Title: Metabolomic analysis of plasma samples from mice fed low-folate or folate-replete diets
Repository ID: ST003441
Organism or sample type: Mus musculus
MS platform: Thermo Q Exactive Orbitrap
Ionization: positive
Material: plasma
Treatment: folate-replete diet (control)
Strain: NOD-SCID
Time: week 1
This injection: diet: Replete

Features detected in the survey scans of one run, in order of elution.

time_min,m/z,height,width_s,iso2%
8.54,742.191,4.5e5,7,-
8.54,868.512,3.7e5,16,-
8.54,750.202,3.4e5,11,-
8.54,750.581,2.9e5,5,-
8.54,749.793,2.8e5,9,-
8.54,823.064,2.7e5,20,-
8.54,317.174,2.6e5,11,-
8.54,126.103,2.4e5,29,-
8.56,714.422,5.8e5,8,-
8.56,787.763,5.3e5,9,-
8.56,714.327,4.5e5,14,-
8.56,681.811,4.3e5,16,-
8.56,132.066,4.3e5,12,-
8.56,732.552,3.6e5,17,-
8.56,682.040,3.0e5,9,-
8.56,215.139,2.5e5,20,-
8.56,742.138,2.5e5,15,-
8.56,674.133,2.2e5,8,-
8.58,787.711,5.1e5,27,-
8.58,781.912,4.6e5,12,-
8.58,715.663,4.5e5,7,-
8.58,970.586,3.4e5,8,-
8.58,670.182,3.3e5,17,-
8.58,826.272,3.3e5,20,-
8.58,868.622,3.2e5,9,-
8.58,836.545,2.9e5,16,-
8.58,826.210,2.8e5,13,-
8.58,787.864,2.3e5,9,-
8.58,838.626,2.1e5,8,-
8.58,652.152,2.0e5,7,-
8.60,789.466,5.7e5,14,-
8.60,682.086,4.5e5,8,-
8.60,247.140,3.2e5,12,-
8.60,787.663,3.2e5,7,-
8.60,864.575,2.9e5,16,-
8.60,212.109,2.3e5,13,-
8.60,329.005,1.9e5,17,-
8.62,212.105,6.6e5,16,-
8.62,823.013,6.2e5,14,-
8.62,313.983,3.7e5,8,-
8.62,875.291,3.7e5,9,-
8.62,750.100,3.5e5,19,-
8.62,789.364,3.5e5,9,-
8.62,295.129,3.3e5,12,-
8.62,169.036,2.9e5,9,-
8.62,154.098,2.4e5,8,-
8.62,124.897,2.0e5,6,-
8.62,303.118,1.8e5,6,-
8.64,875.179,4.3e5,7,-
8.66,744.393,4.6e5,21,-
8.66,875.341,3.2e5,10,-
8.66,322.106,2.7e5,9,-
8.68,380.048,9.3e5,10,-
8.68,715.759,4.8e5,20,-
8.68,822.748,4.2e5,13,-
8.68,248.113,3.7e5,10,-
8.68,782.411,2.8e5,10,-
8.68,379.051,2.2e5,7,-
8.70,490.120,5.1e5,9,-
8.70,750.193,2.9e5,9,-
8.72,868.513,3.9e5,7,-
8.72,882.168,3.8e5,12,-
8.74,340.047,9.3e5,8,-
8.74,444.056,8.3e5,9,-
8.74,448.050,6.3e5,9,-
8.74,336.053,5.9e5,8,-
8.74,709.072,5.6e5,9,-
8.74,179.041,5.0e5,9,-
8.74,285.047,4.8e5,7,-
8.74,749.943,4.7e5,10,-
8.74,391.053,4.6e5,7,-
8.74,177.043,4.3e5,8,-
8.74,283.050,3.4e5,6,-
8.74,719.057,3.0e5,7,-
8.74,450.047,2.8e5,5,-
8.76,711.068,1.0e6,10,-
8.76,446.053,1.0e6,9,-
8.76,499.057,8.3e5,8,-
8.76,501.054,7.9e5,8,-
8.76,162.076,7.8e5,9,-
8.76,497.060,7.4e5,8,-
8.76,717.059,6.6e5,8,-
8.76,342.044,4.8e5,8,-
8.76,393.050,3.8e5,8,-
8.76,287.044,3.7e5,7,-
8.76,790.835,3.6e5,8,-
8.76,503.051,3.3e5,8,-
8.76,333.098,3.1e5,5,-
8.76,829.381,2.7e5,6,-
8.76,395.047,2.1e5,5,-
8.77,85.028,1.2e6,6,-
8.77,191.103,1.2e6,10,-
8.77,163.060,8.7e5,6,-
8.77,127.039,6.3e5,6,-
8.77,97.028,5.1e5,6,-
8.77,988.922,4.8e5,13,-
8.77,274.091,4.4e5,9,-
8.77,826.325,4.3e5,6,-
8.77,823.164,3.7e5,6,-
8.79,669.179,8.8e5,20,-
8.79,306.030,8.0e5,7,-
8.79,87.399,7.8e5,73,-
8.79,495.076,6.7e5,6,-
8.79,213.094,5.7e5,27,-
8.79,144.066,5.3e5,12,-
8.79,323.000,4.9e5,7,-
8.79,87.511,3.6e5,59,-
8.79,90.066,3.5e5,24,-
8.79,84.396,3.3e5,53,-
8.81,84.044,6.5e5,10,-
8.81,790.782,5.1e5,6,-
8.81,84.508,4.9e5,55,-
8.81,219.134,3.9e5,5,-
8.81,988.699,3.8e5,7,-
8.83,107.065,1.2e6,12,-
8.83,790.943,1.1e6,15,-
8.83,781.811,1.0e6,19,-
8.83,602.189,7.6e5,5,-
8.83,937.185,6.0e5,5,-
8.83,308.114,5.0e5,6,-
8.83,715.663,4.5e5,10,-
8.85,744.631,1.2e6,14,-
8.85,259.025,6.2e5,5,-
8.85,751.344,5.4e5,8,-
8.85,781.663,4.7e5,10,-
8.87,78.067,1.2e6,10,-
8.87,95.060,1.0e6,84,-
8.87,787.660,8.4e5,9,-
8.87,829.330,7.7e5,12,-
8.87,868.457,6.9e5,7,-
8.87,868.346,5.4e5,8,-
8.87,822.906,4.1e5,27,-
8.89,743.692,1.0e6,6,-
8.89,187.070,9.1e5,15,-
8.89,874.871,8.2e5,5,-
8.89,791.154,6.9e5,10,-
8.89,367.164,6.0e5,6,-
8.89,82.052,3.9e5,5,-
8.91,822.961,9.1e5,30,-
8.91,744.537,9.0e5,8,-
8.91,83.060,8.3e5,30,-
8.91,829.013,6.7e5,9,-
8.91,873.335,6.7e5,12,-
8.91,445.162,6.7e5,17,-
8.93,873.277,1.2e6,12,-
8.93,781.610,1.2e6,7,-
8.93,156.071,9.2e5,7,-
8.93,117.076,5.7e5,18,-
8.95,750.248,1.1e6,9,-
8.95,164.091,1.0e6,27,-
8.95,284.106,8.3e5,12,-
8.95,715.662,8.3e5,12,-
8.95,781.712,7.9e5,17,-
8.95,112.087,7.8e5,83,-
8.95,221.018,7.5e5,9,-
8.95,115.050,5.8e5,8,-
8.95,361.087,4.8e5,12,-
8.95,86.096,4.3e5,13,-
8.97,72.055,1.0e6,9,-
8.97,681.902,9.6e5,15,-
8.97,747.245,7.2e5,8,-
8.97,919.602,6.9e5,13,-
8.99,789.412,1.2e6,15,-
8.99,751.444,9.4e5,15,-
8.99,468.141,8.0e5,14,-
8.99,87.079,7.7e5,12,-
9.01,797.116,1.1e6,7,-
9.01,789.674,5.7e5,9,-
9.01,156.129,5.0e5,23,-
9.02,781.962,1.1e6,23,-
9.02,789.361,7.1e5,13,-
9.04,822.749,1.2e6,10,-
9.06,710.648,8.2e5,14,-
9.06,156.083,7.3e5,12,-
9.08,714.327,1.1e6,17,-
9.08,789.520,7.8e5,9,-
9.08,708.231,7.6e5,9,-
9.08,190.119,4.4e5,12,-
9.08,800.613,4.1e5,9,-
9.10,217.129,1.2e6,10,-
9.10,789.308,1.2e6,16,-
9.10,252.078,9.8e5,12,-
9.10,868.512,9.5e5,6,-
9.10,787.861,7.1e5,9,-
9.10,788.012,7.1e5,10,-
9.10,602.189,6.5e5,17,-
9.10,716.376,6.2e5,10,-
9.10,968.471,5.4e5,6,-
9.12,797.366,1.2e6,7,-
9.12,790.996,1.0e6,6,-
9.12,787.763,8.2e5,10,-
9.12,708.322,4.2e5,9,-
9.14,250.051,1.1e6,32,-
9.14,787.662,9.1e5,10,-
9.14,759.209,8.4e5,6,-
9.14,186.106,8.1e5,9,-
9.14,785.653,5.2e5,10,-
9.14,84.508,4.4e5,13,-
9.14,162.076,4.0e5,12,-
9.14,385.003,3.4e5,14,-
